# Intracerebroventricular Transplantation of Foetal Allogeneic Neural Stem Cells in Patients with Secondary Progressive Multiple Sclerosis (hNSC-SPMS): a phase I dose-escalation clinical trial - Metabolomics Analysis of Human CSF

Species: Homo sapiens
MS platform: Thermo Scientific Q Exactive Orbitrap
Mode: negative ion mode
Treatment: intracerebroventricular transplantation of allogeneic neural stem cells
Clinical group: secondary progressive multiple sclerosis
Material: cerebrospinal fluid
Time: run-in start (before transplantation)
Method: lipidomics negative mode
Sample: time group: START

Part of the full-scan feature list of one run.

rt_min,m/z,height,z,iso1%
1.35,182.8608,1.4e4,-,-
1.35,223.1185,5.3e4,-,-
1.35,257.1510,1.6e4,-,-
1.35,209.0670,1.4e4,-,-
1.35,155.0703,1.3e4,-,-
1.35,320.1981,1.1e4,-,-
1.36,327.1927,1.6e4,-,-
1.36,141.0910,1.1e4,-,-
1.36,158.0712,8.3e3,-,-
1.36,169.1227,7.2e3,-,-
1.36,172.0609,6.7e3,-,-
1.37,255.1963,3.8e4,-,-
1.37,223.6763,2.9e4,-,-
1.37,182.1009,1.2e4,-,-
1.37,222.9333,5.1e4,-,-
1.37,255.0549,2.6e4,-,-
1.37,301.0058,2.5e4,-,-
1.37,363.0429,2.0e4,-,-
1.37,238.9572,1.9e4,-,-
1.37,154.9461,1.1e4,-,-
1.37,213.1239,1.1e4,-,-
1.37,201.9405,9.9e3,-,-
1.38,319.0337,1.0e5,1,19
1.38,226.9869,6.9e4,-,-
1.38,377.0580,4.1e4,-,-
1.38,169.0608,2.0e4,-,-
1.38,296.1615,1.6e4,-,-
1.38,156.1020,1.6e4,-,-
1.38,169.0861,1.5e4,-,-
1.38,448.0642,1.3e4,-,-
1.38,160.0870,9.7e3,-,-
1.38,160.0506,5.5e3,-,-
1.39,172.9933,2.1e4,-,-
1.39,149.0597,1.4e4,-,-
1.39,145.0761,1.5e4,-,-
1.39,179.1179,1.5e4,-,-
1.39,178.0867,1.1e4,-,-
1.39,173.0816,1.0e4,-,-
1.39,129.0909,6.8e3,-,-
1.40,140.0706,7.8e4,-,-
1.40,207.1134,6.0e4,-,-
1.40,147.0554,2.7e4,-,-
1.40,223.1075,1.6e4,-,-
1.40,284.1700,1.5e4,-,-
1.40,189.1240,1.3e4,-,-
1.40,222.3161,1.3e4,-,-
1.40,358.9940,1.2e4,-,-
1.40,139.0753,8.6e3,-,-
1.41,146.9649,8.1e4,-,-
1.41,221.1292,4.4e4,-,-
1.41,215.0094,3.5e4,-,-
1.41,172.0971,3.1e4,-,-
1.41,270.1464,2.4e4,-,-
1.41,237.1239,2.2e4,-,-
1.41,182.1176,1.4e4,-,-
1.41,167.1179,1.4e4,-,-
1.41,206.9057,1.4e4,-,-
1.41,175.0616,1.2e4,-,-
1.41,282.1827,1.1e4,-,-
1.41,173.0923,1.1e4,-,-
1.41,195.0773,1.1e4,-,-
1.41,156.0558,8.2e3,-,-
1.41,150.0663,8.3e4,-,-
1.41,156.8939,5.9e4,-,-
1.41,241.1559,2.1e4,-,-
1.41,389.2911,2.1e4,-,-
1.41,523.0803,1.7e4,-,-
1.41,280.1666,1.7e4,-,-
1.41,157.0609,1.7e4,-,-
1.41,142.0863,1.5e4,-,-
1.41,162.0187,1.4e4,-,-
1.41,255.1718,1.4e4,-,-
1.41,187.1080,1.2e4,-,-
1.42,143.1067,2.8e4,-,-
1.42,316.0574,1.7e4,-,-
1.42,154.0610,1.1e4,-,-
1.42,163.0504,8.1e3,-,-
1.43,167.0192,1.0e5,-,-
1.43,229.1097,1.8e4,-,-
1.43,136.0393,9.7e3,-,-
1.44,140.0705,7.6e4,-,-
1.44,161.0446,7.4e4,-,-
1.44,746.1388,1.8e4,-,-
1.44,146.0235,1.4e4,-,-
1.44,209.0666,3.1e4,-,-
1.44,168.0187,2.2e4,-,-
1.45,209.0305,5.9e4,-,-
1.45,398.9441,5.6e4,-,-
1.45,261.0419,5.1e4,-,-
1.45,399.9449,4.2e4,-,-
1.45,194.1176,2.6e4,-,-
1.45,396.9442,2.6e4,-,-
1.45,179.0703,2.4e4,-,-
1.45,174.0010,2.2e4,-,-
1.45,183.1022,1.4e4,-,-
1.45,134.0600,1.1e4,-,-
1.46,238.6763,8.3e4,-,-
1.46,221.0486,6.3e4,-,-
1.46,250.1559,3.5e4,-,-
1.46,171.1131,3.2e4,-,-
